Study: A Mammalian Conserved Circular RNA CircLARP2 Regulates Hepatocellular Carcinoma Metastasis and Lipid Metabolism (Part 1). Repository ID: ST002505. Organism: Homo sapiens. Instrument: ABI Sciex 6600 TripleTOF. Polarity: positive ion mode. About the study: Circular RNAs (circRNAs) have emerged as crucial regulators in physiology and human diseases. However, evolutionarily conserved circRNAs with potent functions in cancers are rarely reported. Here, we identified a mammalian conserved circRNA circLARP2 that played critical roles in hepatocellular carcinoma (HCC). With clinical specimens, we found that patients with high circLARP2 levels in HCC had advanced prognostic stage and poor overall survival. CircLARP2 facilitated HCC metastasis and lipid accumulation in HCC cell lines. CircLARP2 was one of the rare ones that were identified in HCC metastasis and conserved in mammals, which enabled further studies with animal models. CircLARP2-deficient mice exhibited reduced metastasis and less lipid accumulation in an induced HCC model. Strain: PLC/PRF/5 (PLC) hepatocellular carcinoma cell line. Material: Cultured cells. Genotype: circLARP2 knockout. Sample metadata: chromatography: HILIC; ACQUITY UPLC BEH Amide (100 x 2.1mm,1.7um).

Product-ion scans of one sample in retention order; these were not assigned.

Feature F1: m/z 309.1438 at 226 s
Dominant, above 50% of base peak:
120.075 / 136.058 / 136.072 / 174.121 / 207.087
Intermediate, 10-50%:
56.048 / 80.952 / 84.047 / 121.060 / 153.992 / 207.095

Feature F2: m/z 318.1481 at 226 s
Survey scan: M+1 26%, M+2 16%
Dominant, above 50% of base peak:
155.050 / 198.095
Intermediate, 10-50%:
46.062 / 79.047 / 95.085 / 97.005 / 97.017 / 123.080 / 140.100 / 155.063 / 170.108 / 181.070 / 189.028 / 198.110 / 284.093

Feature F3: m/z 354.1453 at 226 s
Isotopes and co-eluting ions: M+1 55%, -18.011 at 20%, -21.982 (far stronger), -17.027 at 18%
Dominant, above 50% of base peak:
308.158
Intermediate, 10-50%:
251.117 / 266.114

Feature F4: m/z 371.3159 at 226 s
Dominant, above 50% of base peak:
129.058 / 137.044
Intermediate, 10-50%:
73.048 / 103.082 / 111.050 / 136.058 / 266.997

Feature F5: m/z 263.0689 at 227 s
Dominant, above 50% of base peak:
100.015 / 142.026
Intermediate, 10-50%:
43.017 / 57.029 / 74.004 / 84.042 / 98.061 / 114.028 / 114.042 / 124.086 / 130.064 / 143.024 / 144.009 / 146.056 / 157.069 / 158.061 / 175.081 / 204.062 / 204.096 / 221.139 / 232.066 / 263.071

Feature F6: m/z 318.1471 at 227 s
Dominant, above 50% of base peak:
95.080 / 97.008 / 123.080 / 155.047 / 181.065 / 198.087 / 198.099
Intermediate, 10-50%:
105.067 / 118.061 / 137.046 / 140.098 / 198.112 / 215.124

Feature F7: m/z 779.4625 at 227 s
Dominant, above 50% of base peak:
184.072 / 779.463
Intermediate, 10-50%:
692.447 / 701.461 / 735.441 / 735.460 / 735.483

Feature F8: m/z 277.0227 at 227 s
Dominant, above 50% of base peak:
46.064 / 119.995
Intermediate, 10-50%:
46.069 / 81.069 / 86.092 / 87.095 / 196.130 / 231.033

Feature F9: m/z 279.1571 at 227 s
Dominant, above 50% of base peak:
149.024
Intermediate, 10-50%:
201.046
Minor, below 10%:
46.064 / 57.069 / 74.065 / 102.054 / 121.026 / 132.097 / 170.066 / 173.060

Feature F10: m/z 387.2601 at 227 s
Dominant, above 50% of base peak:
72.081 / 171.156 / 189.126 / 199.140
Intermediate, 10-50%:
84.074 / 136.053 / 136.064 / 282.990 / 387.265

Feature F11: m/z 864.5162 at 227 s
Dominant, above 50% of base peak:
864.507
Intermediate, 10-50%:
184.078 / 385.296 / 679.591

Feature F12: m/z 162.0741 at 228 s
Dominant, above 50% of base peak:
134.072
Intermediate, 10-50%:
56.048 / 80.049 / 84.043 / 145.044

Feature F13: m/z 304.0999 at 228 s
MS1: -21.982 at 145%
Dominant, above 50% of base peak:
184.053
Intermediate, 10-50%:
102.087 / 122.017 / 143.027 / 143.037 / 154.039 / 166.049 / 173.044 / 214.070 / 274.083

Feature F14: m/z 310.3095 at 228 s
Dominant, above 50% of base peak:
110.057
Intermediate, 10-50%:
84.038 / 121.078

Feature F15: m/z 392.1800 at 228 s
Dominant, above 50% of base peak:
70.063 / 116.073 / 120.082 / 137.038 / 149.026 / 279.136
Intermediate, 10-50%:
137.048 / 229.149 / 233.122 / 243.125 / 279.101 / 279.122

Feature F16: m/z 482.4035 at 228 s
Dominant, above 50% of base peak:
133.091 / 283.167
Intermediate, 10-50%:
133.079 / 283.179 / 308.763

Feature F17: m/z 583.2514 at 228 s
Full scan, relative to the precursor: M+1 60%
Dominant, above 50% of base peak:
583.259
Intermediate, 10-50%:
297.116

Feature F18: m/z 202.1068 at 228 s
Dominant, above 50% of base peak:
55.054 / 57.032 / 72.082 / 74.018 / 84.046

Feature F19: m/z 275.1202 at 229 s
Dominant, above 50% of base peak:
86.096
Intermediate, 10-50%:
84.043 / 125.068
Minor, below 10%:
41.038 / 44.046 / 61.011 / 69.067 / 70.062 / 76.021 / 81.073 / 85.022 / 85.037 / 86.005 / 86.063 / 93.067 / 93.073 / 97.013 / 102.054 / 104.047 / 116.067 / 130.044 / 132.008 / 135.069 / 141.068 / 142.039 / 144.058 / 146.121 / 151.054 / 152.108 / 154.119 / 169.074 / 184.105 / 184.133 / 198.107 / 212.105 / 258.135

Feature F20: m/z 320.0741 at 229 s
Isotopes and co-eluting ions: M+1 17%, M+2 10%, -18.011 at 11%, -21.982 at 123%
Dominant, above 50% of base peak:
84.047 / 116.070 / 162.071 / 244.070 / 258.115 / 288.093 / 288.107

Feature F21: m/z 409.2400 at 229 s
Dominant, above 50% of base peak:
409.235
Intermediate, 10-50%:
189.113 / 310.172 / 314.065 / 338.186

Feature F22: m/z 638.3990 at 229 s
Dominant, above 50% of base peak:
184.072
Intermediate, 10-50%:
638.390

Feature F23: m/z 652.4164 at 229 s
Dominant, above 50% of base peak:
184.076

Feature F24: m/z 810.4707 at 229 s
Dominant, above 50% of base peak:
810.469 / 810.481
Intermediate, 10-50%:
184.080

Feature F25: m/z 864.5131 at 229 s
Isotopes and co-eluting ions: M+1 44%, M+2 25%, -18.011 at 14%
Dominant, above 50% of base peak:
864.524
Minor, below 10%:
86.093 / 184.065 / 184.084 / 810.561

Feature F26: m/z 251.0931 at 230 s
Dominant, above 50% of base peak:
88.022
Intermediate, 10-50%:
59.049 / 61.012 / 69.067 / 72.077 / 76.020 / 79.053 / 223.980

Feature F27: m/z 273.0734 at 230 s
Dominant, above 50% of base peak:
85.025
Intermediate, 10-50%:
86.027 / 96.927 / 124.081 / 150.049 / 152.068 / 176.089

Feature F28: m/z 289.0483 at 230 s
Dominant, above 50% of base peak:
46.065 / 121.065 / 152.031 / 165.049

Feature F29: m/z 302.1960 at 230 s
Dominant, above 50% of base peak:
102.088
Intermediate, 10-50%:
123.117 / 302.193
Minor, below 10%:
44.050 / 57.068 / 58.062 / 62.058 / 67.050 / 67.057 / 70.062 / 81.070 / 84.077 / 85.026 / 85.057 / 85.065 / 86.095 / 95.087 / 98.058 / 128.114 / 132.102 / 136.064 / 152.080 / 152.095 / 168.016 / 184.166 / 184.175

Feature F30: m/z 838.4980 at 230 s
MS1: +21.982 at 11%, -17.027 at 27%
Dominant, above 50% of base peak:
102.087 / 184.063 / 184.078 / 185.078

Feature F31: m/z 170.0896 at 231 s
Dominant, above 50% of base peak:
110.072 / 134.060
Intermediate, 10-50%:
56.964 / 83.064 / 88.023 / 93.046 / 96.078 / 124.086 / 152.069
Minor, below 10%:
41.037 / 56.048 / 68.048 / 79.047 / 81.054 / 82.044 / 92.055 / 93.060 / 96.061 / 109.074 / 124.069 / 152.063

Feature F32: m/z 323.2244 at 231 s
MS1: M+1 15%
Dominant, above 50% of base peak:
70.070 / 126.128 / 127.125 / 128.122 / 128.133 / 129.126 / 131.145 / 132.141
Intermediate, 10-50%:
71.056 / 129.133 / 130.131 / 130.145 / 133.146 / 147.055

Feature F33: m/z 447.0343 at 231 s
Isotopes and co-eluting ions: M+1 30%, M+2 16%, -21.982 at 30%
Dominant, above 50% of base peak:
235.012
Minor, below 10%:
70.067 / 183.151 / 189.022 / 210.998 / 237.120

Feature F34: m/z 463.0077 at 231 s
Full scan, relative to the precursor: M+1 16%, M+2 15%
Dominant, above 50% of base peak:
250.992
Intermediate, 10-50%:
463.010
Minor, below 10%:
234.997 / 252.987 / 272.966 / 308.936 / 342.017

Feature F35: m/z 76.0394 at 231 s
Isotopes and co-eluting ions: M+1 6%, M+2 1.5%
Dominant, above 50% of base peak:
42.037

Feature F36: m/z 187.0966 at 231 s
Dominant, above 50% of base peak:
81.042 / 83.059
Intermediate, 10-50%:
85.022 / 104.034 / 127.958 / 170.077

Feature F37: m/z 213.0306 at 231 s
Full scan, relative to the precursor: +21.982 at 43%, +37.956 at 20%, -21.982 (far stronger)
Dominant, above 50% of base peak:
70.065 / 85.041
Intermediate, 10-50%:
55.052 / 69.071 / 72.078 / 102.985 / 107.083 / 213.033

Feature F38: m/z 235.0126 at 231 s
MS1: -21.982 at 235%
Dominant, above 50% of base peak:
120.002 / 121.952 / 189.032 / 205.978
Intermediate, 10-50%:
45.042 / 57.032 / 62.979 / 100.022 / 131.991 / 145.032 / 157.082 / 189.039

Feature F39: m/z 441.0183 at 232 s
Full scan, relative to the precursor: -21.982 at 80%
Dominant, above 50% of base peak:
250.979 / 395.036
Intermediate, 10-50%:
72.081 / 134.055 / 191.050 / 204.989 / 250.209 / 250.997 / 326.023 / 326.033 / 349.040 / 351.036 / 377.014 / 411.986

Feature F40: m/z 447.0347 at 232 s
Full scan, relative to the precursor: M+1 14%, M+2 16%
Dominant, above 50% of base peak:
235.012
Intermediate, 10-50%:
447.039
Minor, below 10%:
211.012 / 234.282 / 256.989
